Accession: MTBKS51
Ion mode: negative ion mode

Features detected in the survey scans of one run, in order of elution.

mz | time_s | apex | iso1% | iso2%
113.926 | 865 | 1.0e1 | - | -
118.898 | 866 | 1.2e1 | - | -
114.932 | 866 | 1.1e1 | - | -
299.259 | 866 | 7.1e0 | - | -
485.277 | 867 | 4.4e1 | - | -
134.889 | 867 | 5.8e1 | - | -
655.469 | 867 | 1.1e1 | - | -
467.326 | 868 | 1.4e1 | - | -
136.884 | 868 | 4.5e1 | - | -
118.929 | 868 | 1.2e1 | - | -
183.020 | 868 | 7.7e0 | - | -
234.820 | 868 | 6.1e0 | - | -
443.303 | 869 | 8.1e0 | - | -
199.847 | 869 | 2.1e1 | - | -
192.828 | 869 | 8.9e0 | - | -
697.482 | 870 | 2.3e1 | - | -
451.331 | 870 | 1.8e1 | - | -
144.905 | 871 | 9.1e0 | - | -
197.856 | 871 | 8.9e0 | - | -
113.931 | 871 | 1.4e1 | - | -
174.825 | 872 | 3.8e1 | - | -
199.852 | 872 | 2.9e1 | - | -
698.497 | 872 | 1.8e1 | - | -
200.850 | 872 | 1.5e1 | - | -
101.931 | 872 | 1.4e1 | - | -
174.830 | 872 | 4.4e1 | - | -
138.873 | 872 | 1.8e1 | - | -
161.871 | 872 | 9.1e0 | - | -
270.860 | 872 | 5.1e0 | - | -
465.327 | 873 | 2.6e1 | - | -
162.841 | 873 | 1.1e1 | - | -
234.820 | 873 | 6.1e0 | - | -
176.827 | 873 | 1.4e1 | - | -
339.191 | 873 | 7.1e0 | - | -
318.734 | 874 | 1.9e1 | - | -
321.222 | 874 | 1.2e1 | - | -
263.160 | 874 | 4.7e1 | - | -
195.813 | 874 | 2.1e1 | - | -
406.265 | 874 | 1.9e1 | - | -
171.829 | 874 | 9.1e0 | - | -
112.980 | 875 | 1.4e1 | - | -
117.929 | 875 | 3.4e1 | - | -
481.323 | 875 | 1.8e1 | - | -
144.918 | 875 | 9.1e0 | - | -
572.411 | 875 | 8.1e0 | - | -
169.869 | 875 | 5.1e0 | - | -
421.221 | 876 | 1.4e1 | - | -
321.209 | 876 | 1.4e1 | - | -
118.907 | 876 | 1.7e1 | - | -
117.924 | 877 | 3.1e1 | - | -
210.823 | 877 | 1.0e1 | - | -
176.823 | 877 | 1.3e1 | - | -
653.385 | 877 | 1.0e1 | - | -
326.761 | 878 | 1.4e1 | - | -
182.857 | 878 | 1.8e1 | - | -
113.924 | 879 | 1.2e1 | - | -
180.861 | 880 | 1.8e1 | - | -
699.499 | 880 | 1.1e1 | - | -
161.865 | 880 | 1.0e1 | - | -
174.829 | 880 | 4.2e1 | - | -
101.931 | 880 | 1.9e1 | - | -
137.005 | 880 | 1.6e1 | - | -
138.868 | 880 | 1.6e1 | - | -
492.121 | 880 | 1.0e1 | - | -
482.319 | 880 | 7.7e0 | - | -
270.858 | 880 | 6.1e0 | - | -
697.477 | 881 | 2.7e1 | - | -
449.308 | 881 | 6.1e0 | - | -
321.208 | 882 | 1.2e1 | - | -
263.166 | 882 | 5.4e1 | - | -
199.850 | 882 | 3.0e1 | - | -
127.874 | 883 | 9.1e0 | - | -
117.924 | 884 | 3.8e1 | - | -
887.690 | 884 | 2.0e1 | 50 | -
901.682 | 884 | 1.8e1 | - | -
697.496 | 884 | 3.3e1 | - | -
466.339 | 884 | 8.1e0 | - | -
669.488 | 885 | 2.3e1 | - | -
698.483 | 885 | 1.8e1 | - | -
162.836 | 885 | 1.2e1 | - | -
102.929 | 886 | 2.0e1 | - | -
199.799 | 886 | 9.7e0 | - | -
102.938 | 887 | 1.4e1 | - | -
216.858 | 887 | 1.3e1 | - | -
685.516 | 887 | 1.3e1 | - | -
779.423 | 887 | 9.1e0 | - | -
487.310 | 887 | 5.1e0 | - | -
264.160 | 887 | 7.1e0 | - | -
326.748 | 887 | 6.1e0 | - | -
263.164 | 888 | 3.7e1 | - | -
406.272 | 888 | 1.9e1 | - | -
210.821 | 888 | 1.2e1 | - | -
496.104 | 888 | 6.1e0 | - | -
206.828 | 888 | 7.1e0 | - | -
118.901 | 889 | 1.8e1 | - | -
180.863 | 889 | 1.6e1 | - | -
164.839 | 889 | 1.0e1 | - | -
178.862 | 890 | 1.6e1 | - | -
715.482 | 890 | 9.1e0 | - | -
174.831 | 890 | 4.1e1 | - | -
